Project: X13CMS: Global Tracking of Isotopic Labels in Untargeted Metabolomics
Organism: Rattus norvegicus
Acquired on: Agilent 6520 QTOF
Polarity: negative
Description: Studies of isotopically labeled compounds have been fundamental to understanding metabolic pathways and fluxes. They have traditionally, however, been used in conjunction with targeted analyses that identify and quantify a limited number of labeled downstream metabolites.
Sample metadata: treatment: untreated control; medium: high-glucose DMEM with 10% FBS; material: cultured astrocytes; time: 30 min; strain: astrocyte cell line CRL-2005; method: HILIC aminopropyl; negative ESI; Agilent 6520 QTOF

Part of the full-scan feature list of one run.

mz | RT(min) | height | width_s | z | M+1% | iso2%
253.069 | 0.20 | 2.8e3 | 32 | - | - | -
263.052 | 0.20 | 2.5e3 | 9 | - | - | -
262.069 | 0.29 | 2.4e3 | 12 | - | - | -
248.052 | 0.39 | 2.8e3 | 15 | - | - | -
253.065 | 0.70 | 3.2e3 | 8 | - | - | -
248.056 | 0.70 | 2.4e3 | 12 | - | - | -
194.934 | 0.71 | 3.4e3 | 12 | - | - | -
239.020 | 0.71 | 2.4e3 | 15 | - | - | -
194.931 | 0.85 | 3.4e3 | 7 | - | - | -
248.060 | 0.87 | 2.6e3 | 44 | - | - | -
223.052 | 0.87 | 2.4e3 | 41 | - | - | -
262.074 | 0.89 | 2.4e3 | 13 | - | - | -
344.994 | 0.90 | 2.7e3 | 44 | - | - | -
277.115 | 0.95 | 3.4e3 | 14 | - | - | -
255.023 | 0.95 | 2.5e3 | 42 | - | - | -
366.152 | 0.96 | 2.6e3 | 74 | - | - | -
141.013 | 1.00 | 3.3e3 | 36 | - | - | -
132.013 | 1.00 | 2.5e3 | 44 | - | - | -
100.987 | 1.00 | 2.4e3 | 5 | - | - | -
292.889 | 1.03 | 2.5e3 | 32 | - | - | -
194.934 | 1.06 | 3.4e3 | 22 | - | - | -
288.071 | 1.07 | 2.7e3 | 52 | - | - | -
253.068 | 1.12 | 2.9e3 | 48 | - | - | -
140.985 | 1.14 | 3.3e3 | 37 | - | - | -
334.140 | 1.17 | 2.3e3 | 87 | - | - | -
263.052 | 1.26 | 2.8e3 | 15 | - | - | -
365.121 | 1.32 | 2.8e3 | 20 | - | - | -
156.945 | 1.36 | 2.4e3 | 54 | - | - | -
801.293 | 1.47 | 3.9e3 | 6 | - | - | -
838.289 | 1.47 | 3.0e3 | 6 | - | - | -
713.124 | 1.47 | 2.3e3 | 5 | - | - | -
852.289 | 1.48 | 3.5e3 | 5 | - | - | -
564.338 | 1.48 | 2.7e3 | 5 | - | - | -
638.302 | 1.48 | 2.4e3 | 4 | - | - | -
653.294 | 1.50 | 1.0e4 | 8 | 1 | 41 | 29
675.275 | 1.50 | 5.5e3 | 6 | 1 | 45 | -
891.520 | 1.50 | 5.2e3 | 8 | 1 | 60 | -
1083.420 | 1.50 | 5.2e3 | 7 | 1 | 71 | -
580.332 | 1.50 | 4.7e3 | 7 | 1 | 45 | -
809.247 | 1.50 | 4.3e3 | 8 | 1 | 59 | -
1333.576 | 1.50 | 3.4e3 | 5 | 1 | 84 | -
919.551 | 1.50 | 2.7e3 | 7 | 1 | 72 | -
635.283 | 1.50 | 2.5e3 | 5 | - | - | -
861.372 | 1.51 | 8.0e3 | 8 | 1 | 54 | -
828.397 | 1.51 | 7.3e3 | 5 | - | - | -
812.398 | 1.51 | 7.2e3 | 6 | 1 | 54 | -
672.264 | 1.51 | 4.4e3 | 8 | - | - | -
596.327 | 1.51 | 3.8e3 | 8 | - | - | -
712.390 | 1.53 | 1.2e4 | 7 | 1 | 52 | -
809.388 | 1.53 | 9.9e3 | 7 | 1 | 55 | -
728.388 | 1.53 | 9.7e3 | 8 | 1 | 54 | -
844.394 | 1.53 | 6.7e3 | 5 | 1 | 51 | -
435.283 | 1.53 | 4.9e3 | 5 | - | - | -
860.388 | 1.53 | 4.7e3 | 4 | - | - | -
673.260 | 1.53 | 4.5e3 | 8 | - | - | -
459.326 | 1.53 | 3.4e3 | 5 | - | - | -
754.371 | 1.53 | 2.9e3 | 5 | - | - | -
780.390 | 1.53 | 2.8e3 | 6 | - | - | -
171.100 | 1.53 | 2.8e3 | 48 | - | - | -
765.376 | 1.53 | 2.4e3 | 4 | - | - | -
776.409 | 1.54 | 7.6e3 | 7 | - | - | -
598.273 | 1.54 | 5.2e3 | 6 | - | - | -
556.260 | 1.54 | 4.7e3 | 6 | - | - | -
798.370 | 1.54 | 3.9e3 | 6 | - | - | -
651.280 | 1.54 | 3.5e3 | 5 | - | - | -
239.065 | 1.54 | 2.7e3 | 4 | - | - | -
686.360 | 1.54 | 2.6e3 | 5 | - | - | -
671.260 | 1.56 | 1.2e4 | 12 | - | - | -
384.308 | 1.56 | 1.0e4 | 5 | - | - | -
226.178 | 1.56 | 5.8e3 | 5 | - | - | -
806.415 | 1.56 | 5.0e3 | 5 | 1 | 62 | -
445.346 | 1.59 | 1.0e4 | 8 | - | - | -
671.136 | 1.61 | 8.1e3 | 6 | - | - | -
743.631 | 1.61 | 7.1e3 | 5 | - | - | -
495.242 | 1.61 | 7.1e3 | 8 | - | - | -
536.497 | 1.61 | 5.6e3 | 6 | - | - | -
415.302 | 1.62 | 1.0e4 | 7 | - | - | -
219.172 | 1.62 | 7.5e3 | 7 | - | - | -
392.183 | 1.62 | 7.3e3 | 6 | - | - | -
36.967 | 1.62 | 6.6e3 | 9 | - | - | -
357.296 | 1.62 | 6.6e3 | 5 | - | - | -
282.250 | 1.62 | 5.7e3 | 13 | - | - | -
235.175 | 1.62 | 5.4e3 | 5 | - | - | -
585.502 | 1.64 | 9.4e3 | 8 | - | - | -
352.318 | 1.64 | 7.7e3 | 8 | - | - | -
447.327 | 1.64 | 7.5e3 | 8 | - | - | -
177.127 | 1.64 | 7.3e3 | 6 | - | - | -
692.312 | 1.64 | 6.4e3 | 6 | - | - | -
965.559 | 1.64 | 6.2e3 | 8 | - | - | -
367.240 | 1.65 | 1.1e4 | 7 | - | - | -
349.272 | 1.65 | 7.9e3 | 7 | - | - | -
359.162 | 1.65 | 6.6e3 | 8 | - | - | -
368.312 | 1.65 | 5.7e3 | 8 | - | - | -
439.296 | 1.67 | 7.0e3 | 4 | - | - | -
91.032 | 1.68 | 6.9e3 | 8 | - | - | -
467.306 | 1.68 | 5.2e3 | 5 | - | - | -
669.429 | 1.68 | 4.4e3 | 5 | - | - | -
90.025 | 1.68 | 4.2e3 | 59 | - | - | -
127.040 | 1.68 | 4.0e3 | 5 | - | - | -
133.065 | 1.70 | 1.1e4 | 6 | - | - | -
219.100 | 1.70 | 1.1e4 | 6 | - | - | -
299.256 | 1.70 | 1.1e4 | 8 | - | - | -
97.027 | 1.70 | 9.7e3 | 9 | - | - | -
288.065 | 1.70 | 9.1e3 | 7 | - | - | -
491.350 | 1.70 | 7.3e3 | 5 | - | - | -
457.186 | 1.70 | 5.6e3 | 6 | - | - | -
433.199 | 1.70 | 4.4e3 | 4 | - | - | -
843.385 | 1.70 | 2.8e3 | 5 | - | - | -
117.034 | 1.72 | 8.5e3 | 6 | - | - | -
265.112 | 1.72 | 7.8e3 | 4 | - | - | -
237.093 | 1.72 | 6.6e3 | 7 | - | - | -
799.366 | 1.72 | 5.3e3 | 4 | - | - | -
489.337 | 1.72 | 3.8e3 | 4 | - | - | -
286.095 | 1.72 | 3.3e3 | 8 | - | - | -
297.143 | 1.72 | 2.6e3 | 5 | - | - | -
334.146 | 1.72 | 2.5e3 | 8 | - | - | -
56.997 | 1.72 | 2.4e3 | 6 | - | - | -
421.153 | 1.73 | 1.2e4 | 5 | - | - | -
423.153 | 1.73 | 5.0e3 | 4 | - | - | -
121.029 | 1.73 | 4.8e3 | 14 | - | - | -
263.105 | 1.73 | 2.7e3 | 8 | - | - | -
681.296 | 1.73 | 2.5e3 | 8 | - | - | -
489.208 | 1.75 | 9.2e3 | 8 | 1 | 35 | -
171.136 | 1.75 | 6.3e3 | 78 | - | - | -
291.100 | 1.75 | 4.7e3 | 8 | - | - | -
732.277 | 1.75 | 3.8e3 | 7 | - | - | -
465.167 | 1.75 | 3.7e3 | 6 | - | - | -
384.307 | 1.75 | 3.6e3 | 10 | - | - | -
194.056 | 1.75 | 3.5e3 | 9 | - | - | -
351.094 | 1.75 | 3.1e3 | 7 | - | - | -
195.042 | 1.75 | 3.0e3 | 13 | - | - | -
1065.478 | 1.75 | 2.9e3 | 4 | - | - | -
250.074 | 1.75 | 2.7e3 | 6 | - | - | -
778.396 | 1.75 | 2.5e3 | 8 | - | - | -
156.001 | 1.76 | 6.4e3 | 46 | - | - | -
286.265 | 1.76 | 3.7e3 | 6 | - | - | -
199.166 | 1.76 | 2.9e3 | 11 | - | - | -
349.268 | 1.76 | 2.8e3 | 6 | - | - | -
180.061 | 1.76 | 2.6e3 | 10 | - | - | -
735.392 | 1.76 | 2.5e3 | 9 | - | - | -
736.385 | 1.76 | 2.4e3 | 8 | - | - | -
136.990 | 1.76 | 2.3e3 | 8 | - | - | -
133.010 | 1.78 | 9.8e3 | 5 | - | - | -
123.050 | 1.78 | 9.5e3 | 6 | - | - | -
142.033 | 1.78 | 7.7e3 | 4 | - | - | -
135.045 | 1.78 | 7.6e3 | 10 | - | - | -
99.044 | 1.78 | 7.1e3 | 9 | - | - | -
181.084 | 1.78 | 5.6e3 | 6 | - | - | -
159.136 | 1.78 | 5.5e3 | 6 | - | - | -
457.291 | 1.78 | 5.3e3 | 4 | - | - | -
157.001 | 1.78 | 5.1e3 | 44 | - | - | -
87.011 | 1.78 | 4.7e3 | 56 | - | - | -
793.398 | 1.78 | 3.2e3 | 7 | 1 | 61 | -
761.405 | 1.78 | 3.2e3 | 8 | - | - | -
777.402 | 1.78 | 3.1e3 | 8 | - | - | -
108.021 | 1.78 | 2.8e3 | 5 | - | - | -
809.389 | 1.78 | 2.8e3 | 6 | - | - | -
751.383 | 1.78 | 2.4e3 | 9 | - | - | -
894.578 | 1.79 | 1.0e4 | 4 | 1 | 54 | -
155.067 | 1.79 | 7.8e3 | 8 | - | - | -
134.060 | 1.79 | 7.7e3 | 5 | - | - | -
113.058 | 1.79 | 7.2e3 | 10 | - | - | -
126.995 | 1.79 | 7.1e3 | 5 | - | - | -
111.045 | 1.79 | 7.0e3 | 8 | - | - | -
896.592 | 1.79 | 6.8e3 | 4 | - | - | -
109.040 | 1.79 | 5.9e3 | 6 | - | - | -
892.568 | 1.79 | 5.8e3 | 4 | - | - | -
143.105 | 1.79 | 5.5e3 | 16 | - | - | -
140.070 | 1.79 | 4.2e3 | 5 | - | - | -
129.088 | 1.79 | 3.8e3 | 19 | - | - | -
728.384 | 1.79 | 3.3e3 | 8 | - | - | -
203.084 | 1.79 | 3.1e3 | 6 | - | - | -
878.568 | 1.79 | 2.4e3 | 4 | - | - | -
239.103 | 1.81 | 6.9e3 | 5 | - | - | -
840.546 | 1.81 | 6.5e3 | 5 | - | - | -
129.055 | 1.81 | 6.2e3 | 15 | - | - | -
115.075 | 1.81 | 5.1e3 | 14 | - | - | -
171.099 | 1.81 | 4.6e3 | 14 | - | - | -
153.089 | 1.81 | 2.6e3 | 6 | - | - | -
850.565 | 1.81 | 2.6e3 | 4 | - | - | -
832.569 | 1.82 | 4.2e3 | 5 | - | - | -
712.391 | 1.82 | 4.2e3 | 7 | - | - | -
830.577 | 1.82 | 3.4e3 | 4 | - | - | -
144.044 | 1.84 | 1.2e4 | 4 | - | - | -
816.554 | 1.84 | 1.2e4 | 5 | 1 | 50 | -
101.057 | 1.84 | 8.9e3 | 73 | - | - | -
806.555 | 1.84 | 7.6e3 | 6 | 1 | 51 | -
804.557 | 1.84 | 6.1e3 | 4 | - | - | -
826.521 | 1.84 | 5.8e3 | 8 | - | - | -
365.235 | 1.84 | 3.8e3 | 7 | - | - | -
57.035 | 1.84 | 3.4e3 | 14 | - | - | -
855.551 | 1.84 | 2.8e3 | 9 | - | - | -
100.040 | 1.84 | 2.4e3 | 8 | - | - | -
86.025 | 1.86 | 9.2e3 | 5 | - | - | -
87.044 | 1.86 | 8.5e3 | 38 | - | - | -
235.171 | 1.86 | 7.9e3 | 5 | - | - | -
238.106 | 1.86 | 7.6e3 | 4 | - | - | -
137.060 | 1.86 | 6.1e3 | 8 | - | - | -
201.113 | 1.86 | 5.1e3 | 5 | - | - | -
1015.661 | 1.87 | 1.1e4 | 4 | 1 | 58 | -
232.117 | 1.87 | 1.1e4 | 4 | - | - | -
610.361 | 1.87 | 6.3e3 | 5 | - | - | -
407.218 | 1.87 | 6.1e3 | 4 | - | - | -
918.572 | 1.87 | 5.4e3 | 4 | - | - | -
632.348 | 1.87 | 5.0e3 | 5 | - | - | -
566.343 | 1.87 | 5.0e3 | 8 | - | - | -
946.602 | 1.87 | 5.0e3 | 4 | - | - | -
1037.648 | 1.87 | 4.8e3 | 4 | - | - | -
102.054 | 1.87 | 4.8e3 | 4 | - | - | -
369.306 | 1.87 | 4.5e3 | 6 | - | - | -
298.269 | 1.87 | 4.4e3 | 6 | - | - | -
608.350 | 1.87 | 4.1e3 | 6 | - | - | -
598.362 | 1.87 | 3.9e3 | 6 | - | - | -
130.085 | 1.87 | 3.9e3 | 34 | - | - | -
423.248 | 1.87 | 3.8e3 | 6 | - | - | -
161.115 | 1.87 | 3.6e3 | 8 | - | - | -
438.265 | 1.87 | 3.3e3 | 8 | - | - | -
218.092 | 1.87 | 3.3e3 | 4 | - | - | -
463.288 | 1.87 | 3.2e3 | 9 | - | - | -
932.583 | 1.87 | 3.0e3 | 6 | - | - | -
43.020 | 1.87 | 2.9e3 | 24 | - | - | -
930.574 | 1.87 | 2.5e3 | 4 | - | - | -
484.299 | 1.89 | 1.1e4 | 8 | 1 | 34 | -
722.501 | 1.89 | 9.4e3 | 9 | 1 | 53 | 31
594.959 | 1.89 | 8.5e3 | 5 | - | - | -
742.529 | 1.89 | 8.4e3 | 13 | - | - | -
616.323 | 1.89 | 8.2e3 | 7 | 1 | 39 | -
750.530 | 1.89 | 8.0e3 | 9 | 1 | 45 | -
747.505 | 1.89 | 7.9e3 | 8 | - | - | -
694.950 | 1.89 | 7.8e3 | 4 | - | - | -
644.954 | 1.89 | 7.8e3 | 5 | - | - | -
602.327 | 1.89 | 7.6e3 | 5 | 1 | 53 | -
767.527 | 1.89 | 7.5e3 | 11 | 1 | 52 | -
544.962 | 1.89 | 7.4e3 | 9 | - | - | -
339.213 | 1.89 | 7.4e3 | 14 | - | - | -
744.947 | 1.89 | 6.5e3 | 4 | - | - | -
774.530 | 1.89 | 6.2e3 | 11 | 1 | 58 | 89
494.966 | 1.89 | 6.2e3 | 13 | - | - | -
794.943 | 1.89 | 5.9e3 | 4 | - | - | -
844.942 | 1.89 | 5.4e3 | 4 | - | - | -
772.516 | 1.89 | 5.2e3 | 11 | - | - | -
367.353 | 1.89 | 5.1e3 | 8 | - | - | -
773.523 | 1.89 | 4.8e3 | 17 | - | - | -
457.254 | 1.89 | 4.8e3 | 6 | - | - | -
987.630 | 1.89 | 4.8e3 | 4 | - | - | -
494.321 | 1.89 | 4.7e3 | 5 | - | - | -
369.208 | 1.89 | 4.0e3 | 6 | - | - | -
501.290 | 1.89 | 3.7e3 | 10 | - | - | -
339.321 | 1.89 | 3.4e3 | 17 | - | - | -
696.334 | 1.89 | 3.1e3 | 8 | - | - | -
745.494 | 1.89 | 3.1e3 | 16 | - | - | -
1287.844 | 1.89 | 3.0e3 | 4 | - | - | -
425.232 | 1.89 | 2.9e3 | 7 | - | - | -
326.185 | 1.89 | 2.9e3 | 9 | - | - | -
614.330 | 1.89 | 2.9e3 | 9 | - | - | -
904.554 | 1.89 | 2.8e3 | 7 | - | - | -
576.312 | 1.89 | 2.6e3 | 6 | - | - | -
437.268 | 1.90 | 8.8e3 | 25 | - | - | -
513.322 | 1.90 | 8.3e3 | 23 | - | - | -
311.164 | 1.90 | 7.9e3 | 17 | - | - | -
706.391 | 1.90 | 7.6e3 | 15 | - | - | -
338.241 | 1.90 | 7.4e3 | 22 | - | - | -
714.492 | 1.90 | 7.0e3 | 11 | - | - | -
738.497 | 1.90 | 6.4e3 | 9 | 1 | 54 | -
394.973 | 1.90 | 5.5e3 | 17 | - | - | -
720.405 | 1.90 | 5.3e3 | 10 | - | - | -
668.294 | 1.90 | 5.2e3 | 8 | 1 | 57 | -
588.296 | 1.90 | 5.2e3 | 7 | - | - | -
670.365 | 1.90 | 5.0e3 | 19 | - | - | -
734.407 | 1.90 | 5.0e3 | 36 | 1 | 46 | -
674.380 | 1.90 | 4.9e3 | 12 | - | - | -
716.506 | 1.90 | 4.9e3 | 4 | - | - | -
702.404 | 1.90 | 4.1e3 | 14 | - | - | -
680.400 | 1.90 | 3.1e3 | 12 | - | - | -
344.978 | 1.92 | 4.7e3 | 19 | - | - | -
279.229 | 1.92 | 4.2e3 | 21 | - | - | -
731.402 | 1.92 | 3.3e3 | 22 | - | - | -
269.245 | 1.93 | 1.0e4 | 26 | 1 | 23 | -
506.291 | 1.93 | 7.4e3 | 11 | - | - | -
145.054 | 1.93 | 5.9e3 | 34 | - | - | -
699.409 | 1.93 | 4.2e3 | 17 | - | - | -
743.526 | 1.93 | 3.8e3 | 15 | - | - | -
230.985 | 1.93 | 3.1e3 | 21 | - | - | -
379.248 | 1.95 | 9.6e3 | 22 | - | - | -
83.025 | 1.95 | 5.6e3 | 59 | - | - | -
294.980 | 1.95 | 3.9e3 | 32 | - | - | -
464.307 | 1.95 | 3.1e3 | 18 | - | - | -
180.055 | 1.95 | 3.0e3 | 5 | - | - | -
253.071 | 1.95 | 2.7e3 | 24 | - | - | -
286.270 | 1.95 | 2.5e3 | 23 | - | - | -
333.111 | 1.97 | 5.4e3 | 14 | - | - | -
74.993 | 1.97 | 4.3e3 | 17 | - | - | -
220.063 | 1.97 | 3.8e3 | 50 | - | - | -
132.998 | 1.97 | 3.2e3 | 37 | - | - | -
447.139 | 1.97 | 2.5e3 | 21 | - | - | -
116.928 | 1.98 | 4.6e3 | 58 | - | - | -
267.229 | 1.98 | 3.1e3 | 27 | - | - | -
414.202 | 1.98 | 2.7e3 | 13 | - | - | -
103.075 | 2.00 | 1.1e4 | 16 | - | - | -
98.024 | 2.00 | 5.8e3 | 12 | - | - | -
365.237 | 2.00 | 4.3e3 | 32 | - | - | -
377.299 | 2.00 | 4.1e3 | 8 | - | - | -
687.567 | 2.00 | 3.5e3 | 26 | 1 | 52 | -
380.249 | 2.00 | 2.7e3 | 30 | - | - | -
165.053 | 2.01 | 6.1e3 | 15 | - | - | -
244.984 | 2.01 | 5.9e3 | 49 | - | - | -
401.317 | 2.01 | 3.5e3 | 29 | - | - | -
530.298 | 2.01 | 3.1e3 | 17 | - | - | -
285.175 | 2.01 | 3.0e3 | 8 | - | - | -
488.300 | 2.01 | 2.8e3 | 27 | - | - | -
778.404 | 2.01 | 2.6e3 | 12 | - | - | -
353.140 | 2.01 | 2.6e3 | 16 | - | - | -
234.077 | 2.03 | 6.8e3 | 48 | - | - | -
291.101 | 2.03 | 4.8e3 | 46 | - | - | -
401.236 | 2.03 | 3.9e3 | 22 | - | - | -
761.406 | 2.03 | 3.2e3 | 35 | - | - | -
180.992 | 2.03 | 2.7e3 | 13 | - | - | -
136.989 | 2.03 | 2.5e3 | 24 | - | - | -
462.292 | 2.03 | 2.3e3 | 22 | - | - | -
526.288 | 2.04 | 7.2e3 | 20 | - | - | -
116.071 | 2.04 | 4.1e3 | 39 | - | - | -
120.019 | 2.04 | 3.3e3 | 51 | - | - | -
75.962 | 2.04 | 3.1e3 | 52 | - | - | -
261.131 | 2.04 | 3.0e3 | 26 | - | - | -
171.100 | 2.04 | 3.0e3 | 8 | - | - | -
777.402 | 2.04 | 2.9e3 | 43 | - | - | -
525.277 | 2.04 | 2.8e3 | 38 | - | - | -
261.056 | 2.04 | 2.7e3 | 31 | - | - | -
174.057 | 2.04 | 2.5e3 | 18 | - | - | -
285.045 | 2.06 | 1.1e4 | 50 | - | - | -
487.300 | 2.06 | 7.7e3 | 28 | - | - | -
439.269 | 2.06 | 3.8e3 | 30 | - | - | -
465.303 | 2.06 | 3.4e3 | 34 | - | - | -
527.303 | 2.06 | 3.3e3 | 24 | - | - | -
192.069 | 2.06 | 3.2e3 | 95 | - | - | -
314.130 | 2.06 | 3.1e3 | 26 | - | - | -
473.274 | 2.08 | 1.2e4 | 23 | 1 | 37 | -
502.284 | 2.08 | 3.7e3 | 23 | - | - | -
374.215 | 2.08 | 3.6e3 | 22 | - | - | -
334.139 | 2.08 | 3.4e3 | 23 | - | - | -
136.936 | 2.08 | 2.9e3 | 42 | - | - | -
265.131 | 2.08 | 2.9e3 | 5 | - | - | -
483.293 | 2.08 | 2.5e3 | 30 | - | - | -
524.273 | 2.09 | 7.6e3 | 36 | - | - | -
183.015 | 2.09 | 4.8e3 | 20 | - | - | -
489.296 | 2.09 | 3.8e3 | 23 | - | - | -
196.994 | 2.09 | 3.3e3 | 42 | - | - | -
205.054 | 2.09 | 2.9e3 | 42 | - | - | -
762.489 | 2.09 | 2.6e3 | 9 | - | - | -
209.075 | 2.11 | 8.3e3 | 27 | - | - | -
253.018 | 2.11 | 5.7e3 | 46 | - | - | -
131.037 | 2.11 | 3.7e3 | 15 | - | - | -
263.106 | 2.11 | 2.8e3 | 17 | - | - | -
501.278 | 2.12 | 4.4e3 | 33 | - | - | -
351.096 | 2.12 | 3.3e3 | 31 | - | - | -
396.262 | 2.12 | 3.1e3 | 33 | - | - | -
116.957 | 2.12 | 2.4e3 | 15 | - | - | -
436.277 | 2.14 | 5.5e3 | 31 | - | - | -
277.117 | 2.14 | 5.1e3 | 56 | - | - | -
289.118 | 2.14 | 4.9e3 | 39 | - | - | -
716.594 | 2.14 | 3.9e3 | 9 | - | - | -
181.059 | 2.14 | 2.7e3 | 7 | - | - | -
286.099 | 2.14 | 2.6e3 | 8 | - | - | -
298.128 | 2.15 | 9.5e3 | 15 | - | - | -
195.038 | 2.15 | 3.4e3 | 19 | - | - | -
321.207 | 2.17 | 9.8e3 | 30 | - | - | -
114.055 | 2.17 | 3.6e3 | 21 | - | - | -
250.073 | 2.17 | 3.0e3 | 49 | - | - | -
453.277 | 2.17 | 2.9e3 | 26 | - | - | -
249.036 | 2.17 | 2.8e3 | 42 | - | - | -
335.220 | 2.17 | 2.4e3 | 20 | - | - | -
500.273 | 2.18 | 1.1e4 | 35 | - | - | -
193.102 | 2.18 | 8.4e3 | 23 | - | - | -
275.105 | 2.18 | 7.1e3 | 65 | - | - | -
151.041 | 2.18 | 5.0e3 | 16 | - | - | -
451.151 | 2.18 | 3.3e3 | 21 | - | - | -
395.263 | 2.20 | 1.1e4 | 34 | - | - | -
235.114 | 2.20 | 3.5e3 | 17 | - | - | -
78.034 | 2.20 | 3.4e3 | 20 | - | - | -
103.049 | 2.22 | 4.6e3 | 19 | - | - | -
452.279 | 2.23 | 7.7e3 | 28 | - | - | -
322.208 | 2.23 | 2.5e3 | 23 | - | - | -
181.061 | 2.25 | 3.8e3 | 18 | - | - | -
265.124 | 2.25 | 3.4e3 | 12 | - | - | -
417.072 | 2.25 | 2.6e3 | 61 | - | - | -
822.563 | 2.25 | 2.5e3 | 30 | - | - | -
366.154 | 2.25 | 2.4e3 | 38 | - | - | -
204.122 | 2.26 | 6.3e3 | 29 | - | - | -
171.130 | 2.26 | 5.0e3 | 6 | - | - | -
377.294 | 2.26 | 3.8e3 | 15 | - | - | -
178.082 | 2.26 | 3.3e3 | 17 | - | - | -
299.111 | 2.26 | 3.2e3 | 7 | - | - | -
425.251 | 2.26 | 3.1e3 | 31 | - | - | -
200.056 | 2.26 | 2.9e3 | 23 | - | - | -
247.048 | 2.28 | 7.4e3 | 46 | - | - | -
421.223 | 2.28 | 7.2e3 | 28 | - | - | -
232.923 | 2.28 | 3.9e3 | 42 | - | - | -
217.032 | 2.29 | 3.8e3 | 43 | - | - | -
130.086 | 2.31 | 3.0e3 | 129 | - | - | -
297.245 | 2.31 | 2.7e3 | 6 | - | - | -
